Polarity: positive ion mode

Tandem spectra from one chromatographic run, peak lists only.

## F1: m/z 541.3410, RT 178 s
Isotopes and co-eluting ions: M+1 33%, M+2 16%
| mz | RA |
| --- | --- |
| 191.0687 | 0.11 |
| 247.9968 | 0.07 |
| 248.1308 | 0.08 |
| 271.0616 | 0.11 |
| 277.1921 | 0.10 |
| 362.2466 | 0.15 |
| 378.2114 | 0.08 |
| 425.2278 | 0.07 |
| 439.1841 | 0.10 |
| 440.2142 | 0.08 |
| 456.7342 | 0.07 |
| 463.1488 | 0.07 |
| 485.0360 | 0.12 |
| 499.3066 | 0.07 |
| 502.1358 | 0.07 |
| 524.3199 | 0.08 |
| 524.3493 | 0.09 |
| 541.3432 | 1.00 |

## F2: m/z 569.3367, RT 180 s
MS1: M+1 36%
| mz | RA |
| --- | --- |
| 191.0714 | 0.26 |
| 206.0867 | 0.21 |
| 236.1279 | 0.07 |
| 248.1294 | 0.18 |
| 293.1874 | 0.10 |
| 348.1935 | 0.11 |
| 362.2113 | 0.08 |
| 364.2592 | 0.12 |
| 365.2621 | 0.08 |
| 376.2270 | 0.12 |
| 512.2776 | 0.41 |
| 513.2836 | 0.09 |
| 514.2924 | 0.25 |
| 515.2945 | 0.15 |
| 526.2949 | 0.44 |
| 527.2961 | 0.13 |
| 540.3103 | 0.19 |
| 569.3359 | 1.00 |

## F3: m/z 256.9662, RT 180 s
| mz | RA |
| --- | --- |
| 75.0005 | 0.10 |
| 76.9951 | 0.02 |
| 83.0850 | 0.15 |
| 84.0884 | 0.02 |
| 93.0115 | 1.00 |
| 94.0131 | 0.05 |
| 95.0075 | 0.06 |
| 98.9750 | 0.11 |
| 118.9188 | 0.01 |
| 136.9309 | 0.03 |
| 140.0546 | 0.04 |
| 145.0053 | 0.01 |
| 175.0907 | 0.65 |
| 176.0908 | 0.05 |
| 176.1055 | 0.02 |
| 176.9634 | 0.01 |
| 177.0878 | 0.04 |
| 214.1225 | 0.01 |

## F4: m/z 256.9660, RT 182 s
| mz | RA |
| --- | --- |
| 75.0007 | 0.11 |
| 83.0855 | 0.09 |
| 93.0119 | 1.00 |
| 94.0117 | 0.03 |
| 95.0083 | 0.04 |
| 98.9756 | 0.13 |
| 100.1132 | 0.01 |
| 105.0710 | 0.01 |
| 114.1245 | 0.01 |
| 118.9205 | 0.02 |
| 119.0869 | 0.01 |
| 130.0644 | 0.02 |
| 136.9306 | 0.05 |
| 175.0905 | 0.61 |
| 176.0936 | 0.09 |
| 177.0866 | 0.03 |
| 182.9682 | 0.01 |
| 218.0122 | 0.01 |

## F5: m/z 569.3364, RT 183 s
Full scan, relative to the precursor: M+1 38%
| mz | RA |
| --- | --- |
| 98.0979 | 0.11 |
| 191.0707 | 0.24 |
| 206.0886 | 0.23 |
| 236.1282 | 0.10 |
| 248.1304 | 0.36 |
| 279.1709 | 0.21 |
| 317.1880 | 0.09 |
| 364.2680 | 0.20 |
| 390.2479 | 0.10 |
| 481.2374 | 0.18 |
| 512.2793 | 0.25 |
| 513.2785 | 0.10 |
| 514.2890 | 0.12 |
| 515.2969 | 0.11 |
| 526.2952 | 0.72 |
| 527.3016 | 0.13 |
| 540.3093 | 0.12 |
| 569.3370 | 1.00 |

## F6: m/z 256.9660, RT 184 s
| mz | RA |
| --- | --- |
| 75.0014 | 0.10 |
| 75.9855 | 0.02 |
| 83.0850 | 0.08 |
| 93.0121 | 1.00 |
| 94.0079 | 0.03 |
| 94.0161 | 0.01 |
| 95.0082 | 0.04 |
| 98.9752 | 0.12 |
| 110.0597 | 0.02 |
| 110.0950 | 0.01 |
| 125.1074 | 0.02 |
| 136.9327 | 0.05 |
| 155.0692 | 0.02 |
| 175.0907 | 0.60 |
| 176.0924 | 0.06 |
| 177.0850 | 0.03 |
| 240.0995 | 0.01 |
| 243.1441 | 0.01 |

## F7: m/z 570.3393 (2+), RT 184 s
| mz | RA |
| --- | --- |
| 86.0976 | 0.33 |
| 165.0534 | 0.18 |
| 191.0700 | 1.00 |
| 236.1292 | 0.19 |
| 248.1289 | 0.24 |
| 279.1723 | 0.18 |
| 288.1732 | 0.20 |
| 293.1892 | 0.24 |
| 364.2652 | 0.27 |
| 376.2284 | 0.25 |
| 482.2413 | 0.18 |
| 512.2769 | 0.59 |
| 513.2867 | 0.58 |
| 514.2846 | 0.98 |
| 526.2920 | 0.20 |
| 527.2924 | 0.60 |
| 540.3119 | 0.36 |
| 570.3361 | 0.68 |

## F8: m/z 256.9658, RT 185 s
| mz | RA |
| --- | --- |
| 75.0013 | 0.09 |
| 75.9863 | 0.02 |
| 76.0047 | 0.02 |
| 77.0370 | 0.03 |
| 81.0696 | 0.02 |
| 83.0847 | 0.08 |
| 93.0118 | 1.00 |
| 94.0147 | 0.03 |
| 95.0070 | 0.05 |
| 98.0970 | 0.02 |
| 98.9754 | 0.22 |
| 144.0834 | 0.03 |
| 175.0907 | 0.75 |
| 176.0898 | 0.04 |
| 176.9660 | 0.02 |
| 177.0877 | 0.04 |
| 184.9989 | 0.04 |
| 215.1582 | 0.02 |

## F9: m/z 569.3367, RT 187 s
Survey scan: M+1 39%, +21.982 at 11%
| mz | RA |
| --- | --- |
| 191.0735 | 0.44 |
| 246.1171 | 0.16 |
| 248.1247 | 0.24 |
| 275.1529 | 0.10 |
| 279.1743 | 0.12 |
| 293.1895 | 0.14 |
| 344.2324 | 0.14 |
| 348.1921 | 0.13 |
| 363.2387 | 0.11 |
| 364.2627 | 0.14 |
| 406.2921 | 0.14 |
| 512.2788 | 0.41 |
| 513.2780 | 0.14 |
| 514.2944 | 0.23 |
| 526.2949 | 0.62 |
| 539.2991 | 0.11 |
| 540.3109 | 0.29 |
| 569.3367 | 1.00 |

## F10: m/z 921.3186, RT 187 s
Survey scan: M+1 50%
| mz | RA |
| --- | --- |
| 173.1407 | 0.50 |
| 181.0964 | 0.84 |
| 204.0854 | 0.55 |
| 338.6916 | 0.56 |
| 536.5245 | 0.32 |
| 615.2386 | 0.39 |
| 652.8660 | 0.46 |
| 709.2225 | 0.33 |
| 712.2856 | 0.54 |
| 783.9173 | 0.63 |
| 797.6309 | 0.51 |
| 806.4861 | 0.65 |
| 808.3096 | 0.42 |
| 852.9807 | 0.47 |
| 862.2040 | 0.43 |
| 904.3853 | 0.53 |
| 905.1480 | 0.41 |
| 921.3170 | 1.00 |

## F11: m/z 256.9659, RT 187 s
| mz | RA |
| --- | --- |
| 75.0013 | 0.08 |
| 83.0497 | 0.02 |
| 83.0846 | 0.08 |
| 84.0885 | 0.03 |
| 93.0116 | 1.00 |
| 94.0104 | 0.02 |
| 95.0056 | 0.02 |
| 95.0879 | 0.03 |
| 98.9751 | 0.33 |
| 100.1156 | 0.02 |
| 136.9293 | 0.07 |
| 155.9800 | 0.02 |
| 156.0889 | 0.02 |
| 175.0904 | 0.60 |
| 176.1519 | 0.02 |
| 177.0945 | 0.04 |
| 212.1407 | 0.02 |
| 239.1662 | 0.02 |

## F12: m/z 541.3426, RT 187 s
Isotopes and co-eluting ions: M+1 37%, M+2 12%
| mz | RA |
| --- | --- |
| 91.0531 | 0.04 |
| 112.1129 | 0.07 |
| 129.1405 | 0.13 |
| 130.1406 | 0.05 |
| 189.1729 | 0.05 |
| 191.0710 | 0.24 |
| 192.0770 | 0.05 |
| 248.1281 | 0.08 |
| 276.0571 | 0.05 |
| 277.1894 | 0.05 |
| 282.9627 | 0.04 |
| 297.0414 | 0.06 |
| 319.2059 | 0.11 |
| 362.2452 | 0.13 |
| 377.2548 | 0.12 |
| 417.0963 | 0.05 |
| 467.2534 | 0.04 |
| 541.3419 | 1.00 |

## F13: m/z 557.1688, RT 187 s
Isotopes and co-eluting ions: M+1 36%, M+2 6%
| mz | RA |
| --- | --- |
| 115.0563 | 0.02 |
| 118.0349 | 0.02 |
| 124.0493 | 0.02 |
| 145.0282 | 0.22 |
| 169.0524 | 0.10 |
| 177.0552 | 1.00 |
| 178.0573 | 0.09 |
| 199.1423 | 0.02 |
| 205.1013 | 0.02 |
| 233.1584 | 0.02 |
| 251.1448 | 0.02 |
| 261.0777 | 0.02 |
| 285.0747 | 0.06 |
| 353.1984 | 0.02 |
| 385.1210 | 0.02 |
| 439.2051 | 0.02 |
| 440.9687 | 0.02 |
| 457.9155 | 0.02 |

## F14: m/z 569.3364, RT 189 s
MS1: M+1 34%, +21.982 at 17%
| mz | RA |
| --- | --- |
| 177.0554 | 0.15 |
| 184.1473 | 0.13 |
| 191.0705 | 0.28 |
| 248.1291 | 0.15 |
| 293.1855 | 0.24 |
| 324.3489 | 0.12 |
| 469.2383 | 0.19 |
| 481.2401 | 0.14 |
| 483.2612 | 0.20 |
| 510.1397 | 0.12 |
| 512.2743 | 0.15 |
| 513.2804 | 0.26 |
| 514.2902 | 0.22 |
| 515.3086 | 0.13 |
| 526.2978 | 0.41 |
| 527.3036 | 0.25 |
| 540.3113 | 0.24 |
| 569.3350 | 1.00 |

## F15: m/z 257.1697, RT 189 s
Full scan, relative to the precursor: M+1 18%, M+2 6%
| mz | RA |
| --- | --- |
| 75.0003 | 0.04 |
| 83.0857 | 0.04 |
| 93.0116 | 1.00 |
| 94.0102 | 0.03 |
| 95.0069 | 0.05 |
| 98.9756 | 0.42 |
| 118.9210 | 0.06 |
| 136.9307 | 0.09 |
| 137.0846 | 0.03 |
| 155.0836 | 0.03 |
| 175.0908 | 0.61 |
| 176.0934 | 0.08 |
| 176.9668 | 0.04 |
| 177.0892 | 0.08 |
| 197.0890 | 0.04 |
| 216.0726 | 0.03 |
| 218.0888 | 0.03 |
| 257.1703 | 0.30 |

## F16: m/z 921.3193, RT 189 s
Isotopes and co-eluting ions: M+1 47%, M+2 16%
| mz | RA |
| --- | --- |
| 152.1086 | 0.35 |
| 171.1514 | 0.58 |
| 178.1256 | 0.33 |
| 213.2572 | 0.40 |
| 231.9060 | 0.36 |
| 284.9571 | 0.35 |
| 413.1013 | 0.35 |
| 434.1708 | 0.46 |
| 582.0793 | 0.31 |
| 620.9136 | 0.54 |
| 697.4035 | 0.40 |
| 711.2242 | 0.83 |
| 716.9043 | 0.70 |
| 728.9295 | 0.67 |
| 798.3776 | 0.96 |
| 807.5673 | 1.00 |
| 840.8404 | 0.58 |
| 917.2916 | 0.35 |

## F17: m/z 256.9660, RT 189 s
| mz | RA |
| --- | --- |
| 75.0005 | 0.05 |
| 75.9839 | 0.04 |
| 83.0865 | 0.10 |
| 91.0537 | 0.02 |
| 93.0120 | 1.00 |
| 94.0142 | 0.04 |
| 95.0070 | 0.04 |
| 98.9751 | 0.30 |
| 132.0817 | 0.02 |
| 134.0975 | 0.03 |
| 136.9321 | 0.07 |
| 138.9550 | 0.03 |
| 175.0909 | 0.50 |
| 176.0931 | 0.11 |
| 176.9702 | 0.04 |
| 184.9939 | 0.03 |
| 185.9937 | 0.03 |
| 213.1687 | 0.03 |

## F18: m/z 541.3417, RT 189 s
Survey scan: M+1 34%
| mz | RA |
| --- | --- |
| 112.1106 | 0.09 |
| 130.0682 | 0.04 |
| 135.0827 | 0.04 |
| 184.0765 | 0.04 |
| 191.0704 | 0.14 |
| 192.0814 | 0.04 |
| 221.1618 | 0.04 |
| 277.1861 | 0.05 |
| 359.9703 | 0.04 |
| 360.2273 | 0.04 |
| 362.2461 | 0.07 |
| 377.2583 | 0.04 |
| 393.1925 | 0.04 |
| 410.2167 | 0.04 |
| 524.3086 | 0.07 |
| 525.3185 | 0.05 |
| 527.2560 | 0.04 |
| 541.3403 | 1.00 |

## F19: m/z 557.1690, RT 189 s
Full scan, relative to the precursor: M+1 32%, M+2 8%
| mz | RA |
| --- | --- |
| 97.0268 | 0.04 |
| 117.0338 | 0.07 |
| 124.0477 | 0.04 |
| 129.0338 | 0.03 |
| 145.0304 | 0.27 |
| 146.0369 | 0.04 |
| 169.0497 | 0.11 |
| 170.0551 | 0.03 |
| 177.0560 | 1.00 |
| 178.0591 | 0.23 |
| 179.0350 | 0.03 |
| 248.1317 | 0.03 |
| 256.9663 | 0.05 |
| 285.0802 | 0.09 |
| 303.0900 | 0.04 |
| 351.3063 | 0.04 |
| 522.2912 | 0.04 |
| 542.3378 | 0.04 |

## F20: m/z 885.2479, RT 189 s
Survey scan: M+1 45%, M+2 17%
| mz | RA |
| --- | --- |
| 135.1161 | 0.02 |
| 156.9908 | 0.01 |
| 331.0822 | 0.03 |
| 356.4115 | 0.01 |
| 387.1355 | 0.02 |
| 413.1545 | 0.02 |
| 521.3539 | 0.03 |
| 659.2450 | 0.03 |
| 664.0535 | 0.02 |
| 733.1922 | 0.03 |
| 781.9483 | 0.03 |
| 787.2187 | 0.03 |
| 792.9487 | 0.03 |
| 813.9733 | 0.02 |
| 814.1867 | 0.03 |
| 837.1657 | 0.04 |
| 853.7183 | 0.03 |
| 885.2464 | 1.00 |

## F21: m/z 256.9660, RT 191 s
| mz | RA |
| --- | --- |
| 75.0001 | 0.10 |
| 83.0851 | 0.09 |
| 91.0604 | 0.04 |
| 93.0117 | 1.00 |
| 93.0665 | 0.05 |
| 95.0076 | 0.10 |
| 98.9758 | 0.65 |
| 105.0695 | 0.02 |
| 113.9553 | 0.02 |
| 118.9215 | 0.03 |
| 136.9312 | 0.12 |
| 138.9623 | 0.03 |
| 142.1231 | 0.04 |
| 149.0976 | 0.02 |
| 175.0908 | 0.60 |
| 176.0923 | 0.10 |
| 188.1071 | 0.03 |
| 242.1084 | 0.03 |

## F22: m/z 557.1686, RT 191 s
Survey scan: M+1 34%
| mz | RA |
| --- | --- |
| 123.0463 | 0.06 |
| 145.0294 | 0.09 |
| 169.0515 | 0.10 |
| 177.0553 | 1.00 |
| 178.0580 | 0.07 |
| 201.0984 | 0.04 |
| 285.0758 | 0.06 |
| 377.1910 | 0.04 |
| 397.2350 | 0.03 |
| 407.2818 | 0.03 |
| 424.9907 | 0.04 |
| 440.9580 | 0.05 |
| 440.9784 | 0.03 |
| 458.9014 | 0.04 |
| 472.9945 | 0.05 |
| 479.2031 | 0.04 |
| 507.6576 | 0.04 |
| 542.2810 | 0.04 |

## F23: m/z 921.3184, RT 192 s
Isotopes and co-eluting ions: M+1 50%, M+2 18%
| mz | RA |
| --- | --- |
| 163.0726 | 0.34 |
| 282.1185 | 1.00 |
| 320.6969 | 0.37 |
| 339.1528 | 0.38 |
| 357.1520 | 0.82 |
| 359.7956 | 0.35 |
| 375.2112 | 0.57 |
| 459.0758 | 0.33 |
| 653.3237 | 0.35 |
| 664.6365 | 0.67 |
| 743.2202 | 0.53 |
| 792.6744 | 0.53 |
| 800.0469 | 0.97 |
| 837.1919 | 0.74 |
| 838.9152 | 0.41 |
| 850.1598 | 0.35 |
| 850.4457 | 0.45 |
| 903.3394 | 0.59 |

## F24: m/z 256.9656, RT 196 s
| mz | RA |
| --- | --- |
| 79.0597 | 0.04 |
| 83.0482 | 0.06 |
| 83.0846 | 0.10 |
| 93.0117 | 0.72 |
| 95.0075 | 0.04 |
| 98.9754 | 1.00 |
| 101.0600 | 0.04 |
| 111.0462 | 0.07 |
| 118.0658 | 0.04 |
| 136.9315 | 0.06 |
| 148.0881 | 0.05 |
| 158.0111 | 0.06 |
| 158.9993 | 0.04 |
| 163.1091 | 0.04 |
| 175.0900 | 0.65 |
| 176.0894 | 0.07 |
| 176.9658 | 0.05 |
| 220.1280 | 0.05 |

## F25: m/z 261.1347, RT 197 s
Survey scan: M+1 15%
| mz | RA |
| --- | --- |
| 83.0475 | 0.08 |
| 91.0528 | 0.09 |
| 98.9756 | 1.00 |
| 101.0160 | 0.09 |
| 102.9442 | 0.10 |
| 109.1038 | 0.13 |
| 114.0632 | 0.07 |
| 118.0657 | 0.14 |
| 127.0755 | 0.14 |
| 142.0336 | 0.10 |
| 145.0075 | 0.70 |
| 155.0707 | 0.26 |
| 156.0784 | 0.11 |
| 162.0379 | 0.08 |
| 162.0920 | 0.10 |
| 182.9967 | 0.09 |
| 203.1443 | 0.14 |
| 219.1756 | 0.31 |

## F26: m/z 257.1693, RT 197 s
| mz | RA |
| --- | --- |
| 83.0480 | 0.11 |
| 83.0843 | 0.06 |
| 93.0119 | 1.00 |
| 98.9759 | 0.98 |
| 106.0298 | 0.04 |
| 109.0604 | 0.05 |
| 111.0487 | 0.05 |
| 136.9314 | 0.18 |
| 140.9966 | 0.05 |
| 155.0707 | 0.20 |
| 156.1500 | 0.05 |
| 156.9803 | 0.05 |
| 158.0113 | 0.04 |
| 161.0327 | 0.04 |
| 167.0681 | 0.05 |
| 175.0902 | 0.49 |
| 224.1445 | 0.04 |
| 257.1700 | 0.41 |

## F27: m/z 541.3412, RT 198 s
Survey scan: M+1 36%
| mz | RA |
| --- | --- |
| 112.1099 | 0.07 |
| 129.1386 | 0.21 |
| 151.0730 | 0.06 |
| 161.0605 | 0.04 |
| 184.0764 | 0.03 |
| 191.0715 | 0.12 |
| 247.1469 | 0.06 |
| 248.1316 | 0.06 |
| 319.2045 | 0.05 |
| 362.2441 | 0.05 |
| 377.2583 | 0.08 |
| 393.2919 | 0.04 |
| 441.2419 | 0.03 |
| 465.2961 | 0.03 |
| 468.2601 | 0.03 |
| 500.9833 | 0.03 |
| 524.3092 | 0.04 |
| 541.3402 | 1.00 |

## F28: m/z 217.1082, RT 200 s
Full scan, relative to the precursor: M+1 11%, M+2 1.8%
| mz | RA |
| --- | --- |
| 79.0544 | 0.08 |
| 82.9971 | 1.00 |
| 83.9991 | 0.18 |
| 84.9958 | 0.18 |
| 98.9763 | 0.66 |
| 101.0079 | 0.16 |
| 101.0190 | 0.15 |
| 102.0141 | 0.14 |
| 102.9701 | 0.14 |
| 102.9978 | 0.22 |
| 113.0598 | 0.11 |
| 119.0847 | 0.08 |
| 121.0773 | 0.11 |
| 131.0616 | 0.19 |
| 137.0461 | 0.08 |
| 145.0077 | 0.94 |
| 161.1299 | 0.15 |
| 203.1428 | 0.11 |

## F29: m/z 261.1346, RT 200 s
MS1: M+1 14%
| mz | RA |
| --- | --- |
| 82.9969 | 0.09 |
| 83.0484 | 0.05 |
| 84.9957 | 0.04 |
| 91.0536 | 0.05 |
| 98.9755 | 1.00 |
| 99.9798 | 0.06 |
| 101.0171 | 0.08 |
| 102.9957 | 0.06 |
| 111.0470 | 0.07 |
| 113.0594 | 0.08 |
| 136.9309 | 0.05 |
| 145.0091 | 0.56 |
| 152.0800 | 0.04 |
| 155.0712 | 0.07 |
| 183.0049 | 0.12 |
| 195.1160 | 0.04 |
| 203.1444 | 0.08 |
| 219.1758 | 0.30 |

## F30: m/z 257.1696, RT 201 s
| mz | RA |
| --- | --- |
| 74.9999 | 0.04 |
| 91.0543 | 0.03 |
| 93.0120 | 0.52 |
| 94.0093 | 0.03 |
| 95.0862 | 0.02 |
| 97.0136 | 0.03 |
| 97.0635 | 0.03 |
| 98.9754 | 1.00 |
| 99.0434 | 0.05 |
| 105.0705 | 0.05 |
| 111.0450 | 0.03 |
| 162.1004 | 0.03 |
| 172.1210 | 0.02 |
| 175.0905 | 0.26 |
| 175.1410 | 0.03 |
| 175.9712 | 0.03 |
| 184.1080 | 0.04 |
| 257.1717 | 0.28 |

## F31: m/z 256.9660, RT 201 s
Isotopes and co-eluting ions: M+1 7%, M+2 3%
| mz | RA |
| --- | --- |
| 75.0013 | 0.05 |
| 77.0376 | 0.04 |
| 83.0851 | 0.07 |
| 91.0553 | 0.04 |
| 93.0124 | 0.24 |
| 95.0048 | 0.03 |
| 97.0511 | 0.03 |
| 98.9761 | 1.00 |
| 136.9314 | 0.08 |
| 137.0338 | 0.03 |
| 137.0828 | 0.03 |
| 138.9563 | 0.08 |
| 140.9527 | 0.04 |
| 142.9801 | 0.03 |
| 158.0182 | 0.03 |
| 162.0889 | 0.04 |
| 175.0902 | 0.34 |
| 202.0270 | 0.03 |

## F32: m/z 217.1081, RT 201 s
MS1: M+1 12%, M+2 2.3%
| mz | RA |
| --- | --- |
| 73.9470 | 0.12 |
| 82.9979 | 0.48 |
| 83.9979 | 0.16 |
| 84.9983 | 0.22 |
| 92.0529 | 0.11 |
| 96.0893 | 0.10 |
| 98.9751 | 0.63 |
| 101.0089 | 0.13 |
| 101.0168 | 0.37 |
| 102.9973 | 0.40 |
| 108.0852 | 0.11 |
| 111.0428 | 0.10 |
| 124.0294 | 0.10 |
| 128.0624 | 0.18 |
| 145.0078 | 1.00 |
| 155.0756 | 0.13 |
| 159.1190 | 0.11 |
| 191.0840 | 0.12 |

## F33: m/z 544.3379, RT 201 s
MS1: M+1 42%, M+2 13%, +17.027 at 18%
| mz | RA |
| --- | --- |
| 129.1379 | 0.58 |
| 157.1021 | 0.54 |
| 188.0377 | 0.57 |
| 221.0359 | 0.53 |
| 263.1017 | 0.56 |
| 283.1698 | 0.59 |
| 285.1553 | 0.75 |
| 297.1611 | 0.78 |
| 323.2887 | 0.53 |
| 348.2545 | 0.92 |
| 361.2350 | 1.00 |
| 413.3008 | 0.63 |
| 431.2082 | 0.59 |
| 485.2797 | 0.64 |
| 488.2160 | 0.54 |
| 488.3329 | 0.92 |
| 500.2066 | 0.58 |
| 505.2908 | 0.66 |

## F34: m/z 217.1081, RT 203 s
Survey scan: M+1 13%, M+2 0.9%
| mz | RA |
| --- | --- |
| 75.0016 | 0.10 |
| 82.9976 | 1.00 |
| 84.9955 | 0.29 |
| 91.0538 | 0.13 |
| 94.0685 | 0.17 |
| 98.9755 | 0.39 |
| 101.0056 | 0.14 |
| 101.0182 | 0.26 |
| 102.9971 | 0.12 |
| 107.0482 | 0.21 |
| 124.0248 | 0.12 |
| 126.0203 | 0.13 |
| 130.0636 | 0.14 |
| 142.0519 | 0.11 |
| 143.0723 | 0.19 |
| 145.0075 | 0.39 |
| 161.0945 | 0.16 |
| 176.1099 | 0.10 |

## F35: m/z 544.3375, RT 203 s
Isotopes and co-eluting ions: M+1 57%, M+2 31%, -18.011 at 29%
| mz | RA |
| --- | --- |
| 159.1149 | 0.47 |
| 161.0611 | 0.47 |
| 195.1362 | 0.53 |
| 235.1303 | 0.45 |
| 239.1412 | 0.45 |
| 271.1066 | 0.46 |
| 297.1650 | 0.75 |
| 299.1805 | 0.72 |
| 315.9315 | 0.62 |
| 348.1657 | 0.71 |
| 367.1245 | 0.51 |
| 384.2382 | 0.57 |
| 394.2231 | 0.67 |
| 414.3084 | 0.48 |
| 428.2430 | 0.49 |
| 507.3484 | 0.48 |
| 528.3688 | 1.00 |
| 531.3317 | 0.67 |

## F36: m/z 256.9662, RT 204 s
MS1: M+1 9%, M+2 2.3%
| mz | RA |
| --- | --- |
| 84.0922 | 0.02 |
| 93.0124 | 0.31 |
| 93.0682 | 0.04 |
| 96.9431 | 0.02 |
| 98.9755 | 1.00 |
| 99.9777 | 0.03 |
| 101.0605 | 0.03 |
| 118.0644 | 0.02 |
| 118.9212 | 0.02 |
| 128.0611 | 0.04 |
| 136.9285 | 0.03 |
| 141.0479 | 0.02 |
| 142.1269 | 0.02 |
| 143.0870 | 0.02 |
| 154.1188 | 0.02 |
| 175.0912 | 0.22 |
| 176.0932 | 0.03 |
| 212.0937 | 0.02 |

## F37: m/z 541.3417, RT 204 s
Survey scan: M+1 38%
| mz | RA |
| --- | --- |
| 112.1128 | 0.08 |
| 129.1407 | 0.09 |
| 162.1119 | 0.05 |
| 191.0715 | 0.20 |
| 192.0749 | 0.04 |
| 247.1422 | 0.03 |
| 248.1286 | 0.07 |
| 267.0677 | 0.03 |
| 277.1897 | 0.03 |
| 319.2002 | 0.12 |
| 360.2321 | 0.02 |
| 362.2476 | 0.07 |
| 377.2555 | 0.10 |
| 393.2863 | 0.04 |
| 484.2765 | 0.02 |
| 524.3255 | 0.04 |
| 525.3017 | 0.03 |
| 541.3412 | 1.00 |

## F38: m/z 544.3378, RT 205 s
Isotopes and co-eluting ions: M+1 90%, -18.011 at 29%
| mz | RA |
| --- | --- |
| 115.0854 | 0.68 |
| 118.0856 | 0.67 |
| 121.0990 | 0.66 |
| 123.1170 | 0.57 |
| 133.0871 | 0.68 |
| 162.1111 | 0.81 |
| 167.0710 | 0.91 |
| 231.1785 | 0.56 |
| 297.1619 | 0.76 |
| 299.1738 | 1.00 |
| 319.1021 | 0.67 |
| 337.0944 | 0.71 |
| 343.1529 | 0.60 |
| 488.1624 | 0.57 |
| 489.3636 | 0.62 |
| 509.3062 | 0.82 |
| 520.9934 | 0.66 |
| 532.3130 | 0.92 |

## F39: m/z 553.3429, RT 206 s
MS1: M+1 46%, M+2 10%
| mz | RA |
| --- | --- |
| 191.0709 | 0.26 |
| 206.0819 | 0.14 |
| 248.1297 | 0.26 |
| 263.1778 | 0.10 |
| 289.1923 | 0.06 |
| 346.2152 | 0.05 |
| 348.2663 | 0.16 |
| 465.2405 | 0.09 |
| 467.2566 | 0.07 |
| 496.2833 | 0.34 |
| 497.2874 | 0.12 |
| 498.2989 | 0.30 |
| 499.3020 | 0.11 |
| 510.2990 | 0.41 |
| 511.3030 | 0.15 |
| 524.3152 | 0.23 |
| 525.3181 | 0.07 |
| 553.3414 | 1.00 |

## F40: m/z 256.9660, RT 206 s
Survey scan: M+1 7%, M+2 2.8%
| mz | RA |
| --- | --- |
| 77.0379 | 0.02 |
| 91.0543 | 0.03 |
| 93.0116 | 0.35 |
| 95.0093 | 0.03 |
| 98.9758 | 1.00 |
| 99.9794 | 0.02 |
| 107.0671 | 0.02 |
| 113.9484 | 0.03 |
| 114.9795 | 0.02 |
| 127.0739 | 0.02 |
| 136.9329 | 0.04 |
| 137.0596 | 0.02 |
| 142.1229 | 0.02 |
| 147.1019 | 0.03 |
| 158.0993 | 0.02 |
| 158.9554 | 0.02 |
| 175.0906 | 0.16 |
| 185.1347 | 0.02 |

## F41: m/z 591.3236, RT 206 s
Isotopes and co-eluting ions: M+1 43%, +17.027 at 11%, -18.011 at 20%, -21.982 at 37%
| mz | RA |
| --- | --- |
| 161.0596 | 0.11 |
| 181.1046 | 0.17 |
| 205.1196 | 0.11 |
| 299.1439 | 0.14 |
| 301.1110 | 0.27 |
| 301.1537 | 0.28 |
| 301.1657 | 0.13 |
| 313.0793 | 0.12 |
| 319.2147 | 0.14 |
| 343.1683 | 0.39 |
| 343.1834 | 0.11 |
| 445.2620 | 0.12 |
| 466.2342 | 0.58 |
| 467.2340 | 0.14 |
| 515.2905 | 0.12 |
| 557.2757 | 0.12 |
| 574.3234 | 0.12 |
| 591.3200 | 1.00 |

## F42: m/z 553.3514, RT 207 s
| mz | RA |
| --- | --- |
| 191.0711 | 0.57 |
| 206.0821 | 0.31 |
| 248.1295 | 0.60 |
| 263.1769 | 0.23 |
| 277.1922 | 0.16 |
| 289.1926 | 0.14 |
| 332.1987 | 0.13 |
| 348.2668 | 0.39 |
| 465.2408 | 0.22 |
| 467.2566 | 0.19 |
| 496.2835 | 0.82 |
| 497.2866 | 0.29 |
| 498.2991 | 0.80 |
| 499.3018 | 0.25 |
| 510.2992 | 1.00 |
| 511.3025 | 0.35 |
| 524.3149 | 0.52 |
| 525.3193 | 0.19 |

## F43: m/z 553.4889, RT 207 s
| mz | RA |
| --- | --- |
| 191.0709 | 0.71 |
| 206.0821 | 0.37 |
| 248.1293 | 0.65 |
| 263.1771 | 0.25 |
| 277.1925 | 0.16 |
| 289.1923 | 0.16 |
| 303.1724 | 0.13 |
| 348.2666 | 0.41 |
| 465.2409 | 0.25 |
| 467.2561 | 0.21 |
| 496.2836 | 0.87 |
| 497.2871 | 0.31 |
| 498.2986 | 0.86 |
| 499.3019 | 0.27 |
| 510.2989 | 1.00 |
| 511.3026 | 0.41 |
| 524.3148 | 0.56 |
| 525.3179 | 0.22 |

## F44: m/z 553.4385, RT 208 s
| mz | RA |
| --- | --- |
| 191.0713 | 0.66 |
| 206.0822 | 0.34 |
| 248.1298 | 0.64 |
| 263.1770 | 0.24 |
| 277.1924 | 0.15 |
| 289.1925 | 0.14 |
| 332.1991 | 0.14 |
| 348.2665 | 0.36 |
| 465.2411 | 0.24 |
| 467.2570 | 0.19 |
| 496.2839 | 0.89 |
| 497.2871 | 0.30 |
| 498.2990 | 0.83 |
| 499.3020 | 0.30 |
| 510.2993 | 1.00 |
| 511.3027 | 0.36 |
| 524.3148 | 0.53 |
| 525.3185 | 0.20 |

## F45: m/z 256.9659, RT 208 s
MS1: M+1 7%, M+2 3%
| mz | RA |
| --- | --- |
| 73.0838 | 0.02 |
| 75.0012 | 0.03 |
| 75.9875 | 0.03 |
| 92.9087 | 0.02 |
| 93.0124 | 0.17 |
| 98.9759 | 1.00 |
| 99.9792 | 0.03 |
| 101.0597 | 0.02 |
| 105.0708 | 0.02 |
| 107.0760 | 0.02 |
| 109.1036 | 0.02 |
| 113.0400 | 0.02 |
| 118.9786 | 0.02 |
| 132.0807 | 0.02 |
| 140.0560 | 0.02 |
| 175.0907 | 0.11 |
| 190.1126 | 0.02 |
| 225.0735 | 0.02 |

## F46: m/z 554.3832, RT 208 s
| mz | RA |
| --- | --- |
| 191.0711 | 1.00 |
| 206.0823 | 0.45 |
| 248.1295 | 0.93 |
| 249.1324 | 0.18 |
| 263.1768 | 0.30 |
| 277.1923 | 0.21 |
| 289.1932 | 0.19 |
| 348.2662 | 0.45 |
| 465.2410 | 0.25 |
| 467.2556 | 0.23 |
| 496.2836 | 0.85 |
| 497.2868 | 0.55 |
| 498.2981 | 0.87 |
| 499.3017 | 0.50 |
| 510.2993 | 1.00 |
| 511.3023 | 0.67 |
| 524.3142 | 0.55 |
| 525.3173 | 0.34 |

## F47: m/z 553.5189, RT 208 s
| mz | RA |
| --- | --- |
| 191.0711 | 0.65 |
| 206.0823 | 0.35 |
| 248.1296 | 0.65 |
| 263.1767 | 0.23 |
| 277.1924 | 0.17 |
| 289.1922 | 0.14 |
| 332.1986 | 0.12 |
| 348.2663 | 0.39 |
| 465.2412 | 0.22 |
| 467.2570 | 0.18 |
| 496.2836 | 0.87 |
| 497.2867 | 0.31 |
| 498.2988 | 0.80 |
| 499.3019 | 0.27 |
| 510.2992 | 1.00 |
| 511.3021 | 0.36 |
| 524.3147 | 0.53 |
| 525.3185 | 0.20 |

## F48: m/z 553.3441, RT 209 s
| mz | RA |
| --- | --- |
| 191.0711 | 0.29 |
| 206.0822 | 0.15 |
| 248.1296 | 0.28 |
| 263.1766 | 0.10 |
| 277.1922 | 0.06 |
| 289.1931 | 0.06 |
| 348.2663 | 0.17 |
| 465.2407 | 0.11 |
| 467.2559 | 0.09 |
| 496.2838 | 0.40 |
| 497.2871 | 0.14 |
| 498.2985 | 0.36 |
| 499.3023 | 0.13 |
| 510.2994 | 0.45 |
| 511.3025 | 0.16 |
| 524.3149 | 0.24 |
| 525.3175 | 0.09 |
| 553.3424 | 1.00 |

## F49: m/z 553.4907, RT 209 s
| mz | RA |
| --- | --- |
| 191.0712 | 0.66 |
| 206.0822 | 0.33 |
| 248.1296 | 0.66 |
| 263.1769 | 0.24 |
| 277.1921 | 0.16 |
| 289.1928 | 0.13 |
| 348.2662 | 0.40 |
| 360.2298 | 0.12 |
| 465.2412 | 0.23 |
| 467.2569 | 0.20 |
| 496.2832 | 0.84 |
| 497.2866 | 0.30 |
| 498.2985 | 0.81 |
| 499.3024 | 0.28 |
| 510.2990 | 1.00 |
| 511.3021 | 0.38 |
| 524.3148 | 0.53 |
| 525.3179 | 0.19 |

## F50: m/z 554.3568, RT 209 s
| mz | RA |
| --- | --- |
| 191.0712 | 1.00 |
| 206.0821 | 0.41 |
| 248.1297 | 0.82 |
| 249.1331 | 0.20 |
| 263.1769 | 0.28 |
| 277.1923 | 0.23 |
| 348.2663 | 0.42 |
| 349.2692 | 0.21 |
| 465.2418 | 0.24 |
| 467.2561 | 0.20 |
| 496.2834 | 0.81 |
| 497.2866 | 0.54 |
| 498.2985 | 0.79 |
| 499.3024 | 0.48 |
| 510.2993 | 0.94 |
| 511.3021 | 0.64 |
| 524.3151 | 0.55 |
| 525.3180 | 0.36 |

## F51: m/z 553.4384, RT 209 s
| mz | RA |
| --- | --- |
| 191.0711 | 0.67 |
| 206.0824 | 0.34 |
| 248.1293 | 0.64 |
| 263.1768 | 0.24 |
| 277.1920 | 0.16 |
| 289.1919 | 0.13 |
| 348.2665 | 0.40 |
| 360.2304 | 0.13 |
| 465.2419 | 0.24 |
| 467.2568 | 0.18 |
| 496.2833 | 0.85 |
| 497.2871 | 0.31 |
| 498.2990 | 0.79 |
| 499.3025 | 0.27 |
| 510.2993 | 1.00 |
| 511.3029 | 0.38 |
| 524.3148 | 0.54 |
| 525.3186 | 0.20 |

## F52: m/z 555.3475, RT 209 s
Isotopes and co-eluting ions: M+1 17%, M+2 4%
| mz | RA |
| --- | --- |
| 191.0712 | 0.64 |
| 192.0748 | 0.34 |
| 206.0826 | 0.24 |
| 207.0859 | 0.17 |
| 248.1295 | 0.39 |
| 249.1330 | 0.39 |
| 349.2703 | 0.27 |
| 466.2437 | 0.21 |
| 468.2609 | 0.21 |
| 497.2862 | 0.69 |
| 498.2912 | 0.40 |
| 499.3019 | 0.72 |
| 500.3065 | 0.26 |
| 511.3023 | 0.82 |
| 512.3047 | 0.33 |
| 525.3184 | 0.46 |
| 526.3194 | 0.21 |
| 555.3473 | 1.00 |

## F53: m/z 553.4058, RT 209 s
| mz | RA |
| --- | --- |
| 191.0709 | 0.65 |
| 206.0823 | 0.33 |
| 248.1295 | 0.63 |
| 263.1769 | 0.24 |
| 277.1922 | 0.17 |
| 289.1924 | 0.15 |
| 348.2661 | 0.36 |
| 360.2299 | 0.13 |
| 465.2411 | 0.21 |
| 467.2563 | 0.19 |
| 496.2837 | 0.90 |
| 497.2867 | 0.30 |
| 498.2988 | 0.80 |
| 499.3021 | 0.28 |
| 510.2990 | 1.00 |
| 511.3025 | 0.37 |
| 524.3144 | 0.53 |
| 525.3182 | 0.19 |

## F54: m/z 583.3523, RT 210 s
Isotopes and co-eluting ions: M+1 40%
| mz | RA |
| --- | --- |
| 191.0702 | 0.12 |
| 206.0840 | 0.12 |
| 248.1299 | 0.28 |
| 250.1466 | 0.06 |
| 293.1873 | 0.13 |
| 294.1951 | 0.05 |
| 378.2769 | 0.20 |
| 390.2444 | 0.06 |
| 497.2655 | 0.07 |
| 526.2959 | 0.31 |
| 527.2988 | 0.07 |
| 528.3093 | 0.28 |
| 529.3148 | 0.11 |
| 540.3085 | 0.35 |
| 541.3125 | 0.13 |
| 554.3260 | 0.22 |
| 555.3294 | 0.10 |
| 583.3522 | 1.00 |

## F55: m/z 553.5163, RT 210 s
| mz | RA |
| --- | --- |
| 191.0709 | 0.60 |
| 206.0823 | 0.31 |
| 248.1295 | 0.65 |
| 263.1768 | 0.21 |
| 277.1926 | 0.17 |
| 289.1927 | 0.15 |
| 332.1988 | 0.12 |
| 348.2663 | 0.35 |
| 465.2405 | 0.22 |
| 467.2562 | 0.17 |
| 496.2835 | 0.83 |
| 497.2873 | 0.33 |
| 498.2988 | 0.79 |
| 499.3019 | 0.27 |
| 510.2991 | 1.00 |
| 511.3023 | 0.39 |
| 524.3150 | 0.54 |
| 525.3189 | 0.19 |

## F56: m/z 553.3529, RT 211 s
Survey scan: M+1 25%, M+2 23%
| mz | RA |
| --- | --- |
| 191.0710 | 0.60 |
| 206.0823 | 0.33 |
| 248.1296 | 0.61 |
| 263.1764 | 0.21 |
| 277.1927 | 0.16 |
| 289.1923 | 0.13 |
| 348.2669 | 0.38 |
| 360.2294 | 0.13 |
| 465.2406 | 0.23 |
| 467.2564 | 0.19 |
| 496.2839 | 0.84 |
| 497.2862 | 0.29 |
| 498.2986 | 0.77 |
| 499.3025 | 0.27 |
| 510.2992 | 1.00 |
| 511.3025 | 0.38 |
| 524.3152 | 0.53 |
| 525.3183 | 0.18 |

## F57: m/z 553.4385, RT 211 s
| mz | RA |
| --- | --- |
| 191.0710 | 0.67 |
| 206.0824 | 0.36 |
| 248.1293 | 0.65 |
| 263.1772 | 0.26 |
| 277.1925 | 0.17 |
| 289.1927 | 0.14 |
| 348.2666 | 0.39 |
| 360.2303 | 0.12 |
| 465.2418 | 0.21 |
| 467.2556 | 0.19 |
| 496.2832 | 0.82 |
| 497.2867 | 0.31 |
| 498.2987 | 0.87 |
| 499.3012 | 0.29 |
| 510.2993 | 1.00 |
| 511.3023 | 0.38 |
| 524.3139 | 0.52 |
| 525.3183 | 0.21 |

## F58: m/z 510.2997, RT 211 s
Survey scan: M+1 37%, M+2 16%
| mz | RA |
| --- | --- |
| 98.0956 | 0.11 |
| 112.1112 | 0.10 |
| 138.0528 | 0.08 |
| 184.0739 | 0.24 |
| 191.0707 | 1.00 |
| 192.0736 | 0.23 |
| 237.1290 | 0.11 |
| 248.1308 | 0.68 |
| 249.1414 | 0.09 |
| 275.1883 | 0.08 |
| 277.1936 | 0.10 |
| 344.2376 | 0.13 |
| 345.2437 | 0.11 |
| 437.2504 | 0.10 |
| 467.2515 | 0.09 |
| 493.3812 | 0.08 |
| 494.4439 | 0.08 |
| 510.3016 | 0.43 |

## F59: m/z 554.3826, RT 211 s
| mz | RA |
| --- | --- |
| 191.0711 | 0.95 |
| 206.0825 | 0.47 |
| 248.1294 | 0.85 |
| 249.1326 | 0.22 |
| 263.1769 | 0.28 |
| 277.1923 | 0.20 |
| 348.2665 | 0.44 |
| 349.2694 | 0.19 |
| 465.2412 | 0.25 |
| 467.2567 | 0.24 |
| 496.2831 | 0.85 |
| 497.2881 | 0.55 |
| 498.2981 | 0.89 |
| 499.3020 | 0.49 |
| 510.2989 | 1.00 |
| 511.3023 | 0.67 |
| 524.3153 | 0.63 |
| 525.3178 | 0.33 |

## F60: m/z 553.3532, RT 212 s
| mz | RA |
| --- | --- |
| 191.0711 | 0.61 |
| 206.0823 | 0.37 |
| 248.1297 | 0.63 |
| 263.1767 | 0.23 |
| 277.1926 | 0.16 |
| 289.1934 | 0.14 |
| 332.1988 | 0.12 |
| 348.2662 | 0.38 |
| 465.2410 | 0.23 |
| 467.2561 | 0.20 |
| 496.2834 | 0.82 |
| 497.2869 | 0.30 |
| 498.2988 | 0.82 |
| 499.3021 | 0.21 |
| 510.2991 | 1.00 |
| 511.3021 | 0.33 |
| 524.3143 | 0.52 |
| 525.3194 | 0.20 |
